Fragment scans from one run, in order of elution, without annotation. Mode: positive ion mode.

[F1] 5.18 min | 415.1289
strong (>30%): 397.1182
medium (5-30%): 415.1292
weak (<5%): 160.9402

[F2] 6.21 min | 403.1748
strong (>30%): 403.1769
medium (5-30%): 83.0489 105.0699 107.0856 109.0647 119.0858 123.0806 135.0809 143.0855 155.0851 157.1015 159.0800 159.1164 187.0748 187.1113 189.1279 195.1165 205.1792 223.1495 225.1283 239.1439 251.1427 257.1157 297.1484 311.1649 321.1499 321.1838 339.1584 339.1949 341.1750 343.1542 357.1699 367.1533 367.1938 385.1613 385.2036

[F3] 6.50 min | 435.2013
strong (>30%): 399.1763 417.1921 435.2069
medium (5-30%): 81.0700 83.0495 93.0702 95.0858 107.0858 109.0649 119.0858 121.0649 121.1014 123.0805 133.1017 135.0806 143.0857 149.0964 157.1016 159.0806 159.1170 161.0964 171.1176 173.0964 175.1122 183.1178 187.1120 203.1065 211.1119 283.1697 297.1479 307.1699 311.1644 339.1599 353.1756 371.1850 389.1962

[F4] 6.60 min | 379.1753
strong (>30%): 297.1489 315.1600 333.1710 343.1544 361.1623 379.1729
medium (5-30%): 81.0702 107.0858 123.0807 133.1014 135.0806 145.1016 149.0960 159.1171 171.1171 183.1171 185.1330 187.1126 199.1120 209.1326 213.1278 215.1067 217.1226 227.1071 227.1438 241.1225 241.1593 255.1382 269.1542 287.1281 287.1647 297.1850 315.1964 325.1452 343.1920 361.2007

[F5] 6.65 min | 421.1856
strong (>30%): 357.1682 385.2089 403.1691 421.1834
medium (5-30%): 95.0858 105.0699 107.0858 109.0649 119.0858 121.1012 123.0808 135.0806 137.0964 145.1016 157.1015 159.1165 171.1169 183.1171 185.1327 199.1121 203.1068 211.1124 213.1280 241.1226 269.1542 297.1485 311.1646 325.1431 329.1736 339.1593 339.1952 357.2071 367.1924 375.1757 385.1650 403.2165

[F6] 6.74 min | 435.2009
strong (>30%): 371.1859 399.1760 417.1870 435.2067
medium (5-30%): 81.0704 83.0494 93.0700 95.0858 107.0860 109.0650 109.1015 121.1012 123.0805 131.0857 135.0809 145.1013 149.0965 151.0757 157.1013 159.1170 161.0965 169.1013 175.0755 197.1326 201.0913 215.1069 243.1381 269.1543 281.1538 297.1487 311.1648 325.1797 353.1753 357.1700 389.1970 399.2203

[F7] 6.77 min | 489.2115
strong (>30%): 489.2093
medium (5-30%): 81.0702 83.0494 93.0699 95.0858 97.0649 107.0857 109.0648 119.0856 121.0644 123.0807 133.1009 135.0806 145.1012 147.0806 151.0756 157.1014 159.0810 159.1168 161.0963 163.0758 165.0914 171.1169 173.0973 173.1328 181.0865 187.1120 201.1283 229.1226 239.1437 241.1241 379.1906 425.1906 425.2384 443.2076 471.2385

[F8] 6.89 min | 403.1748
strong (>30%): 403.1729
medium (5-30%): 81.0702 93.0700 95.0491 105.0700 107.0855 109.0647 109.1011 119.0856 121.1011 123.0804 133.1012 145.1010 157.1013 159.1169 173.0963 187.1116 195.1173 209.1318 215.1071 221.1316 223.1481 265.1581 269.1532 283.1694 293.1533 311.1637 321.1854 339.1585 339.1961 357.1686 357.2069 367.1505 367.1928 385.1585 385.2087

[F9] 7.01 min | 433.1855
strong (>30%): 415.2208 433.1797
medium (5-30%): 95.0857 105.0700 107.0856 109.0650 119.0857 121.1014 123.0805 133.1013 135.0807 145.1015 157.1014 159.0811 159.1172 161.0967 185.0963 187.1117 197.1323 199.1116 209.1333 215.1069 253.1228 263.1438 281.1534 323.2005 351.1964 355.1919 369.1670 369.2079 371.1853 387.1803 397.1635 397.2084 401.1582 415.1722

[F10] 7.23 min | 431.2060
strong (>30%): 81.0702 83.0493 93.0700 95.0494 107.0855 109.0650 109.1013 119.0855 121.1014 133.1016 145.1015 149.0965 157.1007 159.1172 161.0963 195.1171 209.1327 213.1273 321.1851 325.1805 349.1786 367.1903 367.2297 385.2018 395.1808 395.2246 403.2302 413.1943
medium (5-30%): 123.0807 171.1171 187.1117 197.1329 211.1126 215.1070 339.1962 413.2405

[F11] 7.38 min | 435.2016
strong (>30%): 417.1887 435.2046
medium (5-30%): 81.0702 93.0701 95.0492 95.0857 107.0856 109.0650 109.1014 119.0854 121.0648 121.1014 123.0804 135.0808 145.1017 151.0757 157.1012 159.0808 161.0963 163.0751 171.1166 173.0968 173.1331 189.0916 283.1692 297.1491 311.1662 325.1801 339.1593 353.1735 357.1695 371.1858 389.1956 399.1727 399.2192 400.1835

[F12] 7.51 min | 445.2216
strong (>30%): 409.1993 427.2154 445.2267
medium (5-30%): 81.0700 83.0495 93.0701 95.0490 95.0857 105.0699 107.0858 109.0649 119.0859 121.1012 131.0859 133.1013 135.0805 145.1014 147.1169 157.1016 159.1169 161.0961 171.1167 173.0960 175.1120 177.0912 183.1172 185.0961 185.1333 197.1330 201.0910 209.1333 335.2007 339.1962 367.1906 381.2059 385.2006

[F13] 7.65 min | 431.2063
strong (>30%): 81.0702 95.0857 105.0703 107.0856 109.0649 119.0858 121.1014 123.0805 133.1012 135.0807 143.0857 149.0964 151.0756 157.1014 159.1171 171.1172 173.0965 183.1173 185.0963 197.1329 209.1327 225.1276 307.1707 325.1798 339.1959 353.1750 367.1906 371.1856 385.2013 395.1861 395.2240 413.1907 413.2369
medium (5-30%): 215.1070 269.1531 349.1805

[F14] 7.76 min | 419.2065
strong (>30%): 355.1906 383.1823 401.1944 419.2122
medium (5-30%): 93.0701 95.0856 105.0700 107.0854 109.0649 109.1013 119.0855 121.1013 131.0857 133.1014 135.0807 145.1013 157.1015 159.1171 161.0965 171.1167 183.1174 189.0911 197.1328 211.1123 213.1273 215.1073 253.1591 295.1695 309.1854 313.1797 323.1642 327.1958 337.1802 341.1760 359.1852 373.2024

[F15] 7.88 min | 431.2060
strong (>30%): 431.2108
medium (5-30%): 93.0702 95.0857 105.0700 107.0855 109.0649 119.0857 123.0805 131.0855 133.1013 143.0855 145.1013 157.1012 159.1169 163.1118 171.1172 173.0963 185.0959 185.1325 215.1070 241.1227 253.1225 297.1856 307.1696 325.1801 339.1964 353.1757 367.1901 367.2283 369.2057 371.1854 385.2010 395.1838 395.2233 413.1902 413.2351

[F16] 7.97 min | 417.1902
strong (>30%): 417.1869
medium (5-30%): 81.0701 93.0697 105.0698 107.0858 109.1010 119.0852 121.1007 133.1008 135.0800 145.1011 147.0802 157.1008 159.1165 169.1006 171.1165 173.0956 185.1324 187.1113 199.1113 209.1317 211.1476 241.1216 311.1628 325.1786 335.2003 339.1946 353.1742 353.2130 371.1845 371.2222 381.1672 381.2057 385.1631 399.1716 399.2245

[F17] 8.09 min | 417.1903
strong (>30%): 417.1866
medium (5-30%): 95.0490 95.0851 107.0852 119.0852 121.1008 133.1008 135.0802 145.1007 149.0956 157.1010 161.0960 169.1006 171.1162 181.1005 189.0901 195.1163 197.1325 199.1108 223.1470 225.1262 235.1474 255.1378 265.1580 307.1679 311.1632 311.2001 313.1809 335.2000 353.1731 353.2101 371.1817 371.2252 381.2081 399.1701 399.2226

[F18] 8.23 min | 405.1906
strong (>30%): 405.1862
medium (5-30%): 95.0858 105.0699 107.0856 109.1012 119.0858 121.1012 123.0806 133.1011 147.1171 157.1014 159.1173 161.0964 171.1173 173.0965 183.1172 187.1119 215.1071 225.1290 267.1385 281.1537 299.1656 323.2007 327.1592 327.1961 341.1750 341.2115 345.1685 345.2066 351.1961 359.1822 359.2226 369.1689 369.2092 387.1740 387.2235

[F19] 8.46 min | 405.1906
strong (>30%): 405.1867
medium (5-30%): 95.0858 107.0857 109.0652 109.1013 119.0855 121.1014 133.1012 135.0807 145.1016 147.1163 159.1174 161.0960 171.1167 173.1333 183.1176 185.1326 187.1120 197.1325 209.1332 225.1275 295.1698 299.1627 313.1804 323.2008 327.1964 341.1732 341.2113 345.1703 359.1860 359.2241 369.1693 369.2078 373.1623 387.1732 387.2243

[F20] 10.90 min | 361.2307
strong (>30%): 155.0639
medium (5-30%): 114.0373 361.2317
weak (<5%): 305.1685

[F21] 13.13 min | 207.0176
strong (>30%): 115.9641 133.9747
medium (5-30%): 116.9720 156.9908 165.9910 184.0016
weak (<5%): 165.1137 190.0969 207.0175

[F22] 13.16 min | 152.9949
strong (>30%): 89.0020 98.0073 100.0144 111.9684 112.0179
medium (5-30%): 79.9966 88.0043 88.9524 97.0096 98.0171 101.0113 111.0202 115.9641 117.9595 118.9677 129.9790 135.9702 140.9755 152.9950
weak (<5%): 91.0090 106.9631 109.0195 121.0234 133.9744 138.9801

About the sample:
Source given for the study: environmental samples
Mass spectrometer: Q Exactive
Study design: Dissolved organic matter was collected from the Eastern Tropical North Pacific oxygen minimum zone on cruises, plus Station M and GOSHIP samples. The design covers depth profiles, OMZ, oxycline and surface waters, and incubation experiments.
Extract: solid phase extraction (PPL), methanol
Method: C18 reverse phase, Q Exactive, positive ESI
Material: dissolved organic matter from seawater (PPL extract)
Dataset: Lab ETNP 2017 and 2018
